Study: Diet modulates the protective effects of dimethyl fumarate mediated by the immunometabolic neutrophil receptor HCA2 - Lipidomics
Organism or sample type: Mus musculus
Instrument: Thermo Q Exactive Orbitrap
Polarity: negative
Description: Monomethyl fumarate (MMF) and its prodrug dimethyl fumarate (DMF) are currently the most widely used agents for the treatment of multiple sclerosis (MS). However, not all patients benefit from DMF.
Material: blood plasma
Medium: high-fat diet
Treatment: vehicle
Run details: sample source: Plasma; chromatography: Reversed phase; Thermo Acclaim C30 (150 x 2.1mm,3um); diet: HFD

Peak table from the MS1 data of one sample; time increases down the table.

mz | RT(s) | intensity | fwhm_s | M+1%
1282.790 | 2205 | 2.4e5 | 9 | -
1098.803 | 2205 | 2.4e5 | 9 | -
799.869 | 2205 | 2.3e5 | 9 | -
962.830 | 2205 | 2.3e5 | 9 | -
1071.819 | 2205 | 2.3e5 | 10 | -
1173.801 | 2205 | 2.3e5 | 9 | -
1275.779 | 2205 | 2.2e5 | 9 | -
1003.831 | 2205 | 2.2e5 | 9 | -
894.843 | 2205 | 2.2e5 | 10 | -
935.844 | 2205 | 2.1e5 | 9 | -
1404.746 | 2205 | 2.1e5 | 12 | 31
316.947 | 2205 | 2.1e5 | 10 | -
833.862 | 2205 | 2.0e5 | 9 | -
384.935 | 2205 | 1.9e5 | 12 | -
765.875 | 2205 | 1.9e5 | 9 | -
1166.793 | 2205 | 1.8e5 | 10 | -
826.854 | 2205 | 1.8e5 | 10 | -
1037.826 | 2205 | 1.7e5 | 10 | -
1139.807 | 2205 | 1.7e5 | 9 | -
1241.786 | 2205 | 1.7e5 | 9 | -
1472.733 | 2205 | 1.6e5 | 9 | -
731.881 | 2205 | 1.6e5 | 10 | -
1554.738 | 2205 | 1.5e5 | 9 | -
867.856 | 2205 | 1.5e5 | 9 | -
1207.796 | 2205 | 1.5e5 | 7 | -
1418.761 | 2205 | 1.5e5 | 9 | -
976.846 | 2205 | 1.5e5 | 7 | -
758.867 | 2205 | 1.5e5 | 9 | -
901.851 | 2205 | 1.5e5 | 9 | -
820.893 | 2205 | 1.4e5 | 11 | -
1486.749 | 2205 | 1.4e5 | 9 | -
1234.781 | 2205 | 1.4e5 | 7 | -
956.870 | 2205 | 1.4e5 | 10 | -
1248.795 | 2205 | 1.4e5 | 7 | -
1044.834 | 2205 | 1.3e5 | 11 | -
963.328 | 2205 | 1.3e5 | 8 | -
1180.808 | 2205 | 1.3e5 | 9 | -
888.882 | 2205 | 1.3e5 | 12 | -
684.917 | 2205 | 1.2e5 | 112 | -
690.880 | 2205 | 1.2e5 | 9 | -
458.001 | 2205 | 1.1e5 | 15 | -
752.905 | 2205 | 1.1e5 | 239 | -
1112.823 | 2205 | 1.1e5 | 7 | -
1343.765 | 2205 | 9.7e4 | 7 | -
1024.857 | 2205 | 9.1e4 | 23 | -
1302.770 | 2205 | 8.6e4 | 11 | -
1540.720 | 2205 | 8.5e4 | 9 | -
548.942 | 2205 | 8.3e4 | 11 | -
908.858 | 2205 | 8.2e4 | 9 | -
1092.841 | 2205 | 7.7e4 | 10 | -
1242.772 | 2205 | 7.6e4 | 11 | -
1174.787 | 2205 | 7.1e4 | 12 | -
1004.331 | 2205 | 6.8e4 | 7 | -
827.355 | 2205 | 6.7e4 | 7 | -
759.367 | 2205 | 6.6e4 | 13 | -
697.887 | 2205 | 6.6e4 | 12 | -
772.883 | 2205 | 6.6e4 | 13 | -
1323.781 | 2205 | 6.4e4 | 7 | -
551.785 | 2205 | 6.1e4 | 27 | -
600.854 | 2205 | 6.0e4 | 12 | -
672.860 | 2205 | 5.8e4 | 13 | -
740.848 | 2205 | 5.8e4 | 14 | -
840.870 | 2205 | 5.7e4 | 12 | -
606.040 | 2205 | 5.6e4 | 15 | -
984.839 | 2205 | 5.6e4 | 10 | -
895.342 | 2205 | 4.4e4 | 7 | -
1038.817 | 2205 | 4.3e4 | 16 | -
902.350 | 2205 | 3.6e4 | 12 | -
682.857 | 2205 | 3.6e4 | 17 | -
330.963 | 2205 | 3.4e4 | 13 | -
329.030 | 2207 | 3.5e5 | 7 | -
351.012 | 2207 | 2.9e5 | 6 | -
419.000 | 2207 | 1.4e5 | 6 | -
622.962 | 2207 | 6.6e4 | 7 | -
834.850 | 2207 | 6.6e4 | 15 | -
902.838 | 2207 | 6.4e4 | 14 | -
628.891 | 2207 | 4.7e4 | 12 | -
918.891 | 2207 | 4.3e4 | 13 | -
736.830 | 2207 | 3.7e4 | 22 | -
808.837 | 2207 | 3.6e4 | 13 | -
646.940 | 2207 | 3.3e4 | 12 | -
830.839 | 2209 | 1.8e5 | 7 | -
560.904 | 2209 | 8.2e4 | 10 | -
492.916 | 2209 | 7.5e4 | 13 | -
630.887 | 2209 | 6.9e4 | 13 | -
782.916 | 2209 | 6.6e4 | 10 | -
766.862 | 2209 | 6.5e4 | 15 | -
554.975 | 2209 | 6.4e4 | 7 | -
850.903 | 2209 | 5.7e4 | 13 | -
916.854 | 2209 | 4.3e4 | 12 | -
698.875 | 2210 | 7.4e4 | 15 | -
498.785 | 2212 | 1.4e5 | 6 | -
352.854 | 2212 | 1.2e5 | 6 | -
512.801 | 2212 | 1.2e5 | 6 | -
383.982 | 2212 | 1.2e5 | 15 | -
514.801 | 2212 | 1.1e5 | 6 | -
500.786 | 2212 | 1.1e5 | 6 | -
532.020 | 2212 | 8.8e4 | 16 | -
539.788 | 2212 | 4.1e4 | 15 | -
526.817 | 2212 | 3.7e4 | 4 | -
516.796 | 2212 | 3.6e4 | 7 | -
502.780 | 2212 | 3.5e4 | 30 | -
459.003 | 2212 | 3.4e4 | 13 | -
394.891 | 2213 | 6.1e4 | 10 | -
336.860 | 2213 | 5.3e4 | 6 | -
598.855 | 2213 | 3.5e4 | 10 | -
553.805 | 2213 | 3.3e4 | 9 | -
1023.874 | 2213 | 3.2e4 | 10 | -
666.843 | 2213 | 3.1e4 | 10 | -
469.784 | 2222 | 1.2e5 | 8 | 14
483.800 | 2222 | 1.1e5 | 8 | -
497.815 | 2222 | 3.8e4 | 8 | -
465.789 | 2222 | 3.8e4 | 15 | 21
413.794 | 2222 | 3.1e4 | 8 | -
469.783 | 2267 | 7.9e4 | 7 | -
483.799 | 2267 | 6.9e4 | 7 | -
352.855 | 2267 | 3.3e4 | 11 | -
366.871 | 2267 | 3.3e4 | 10 | -
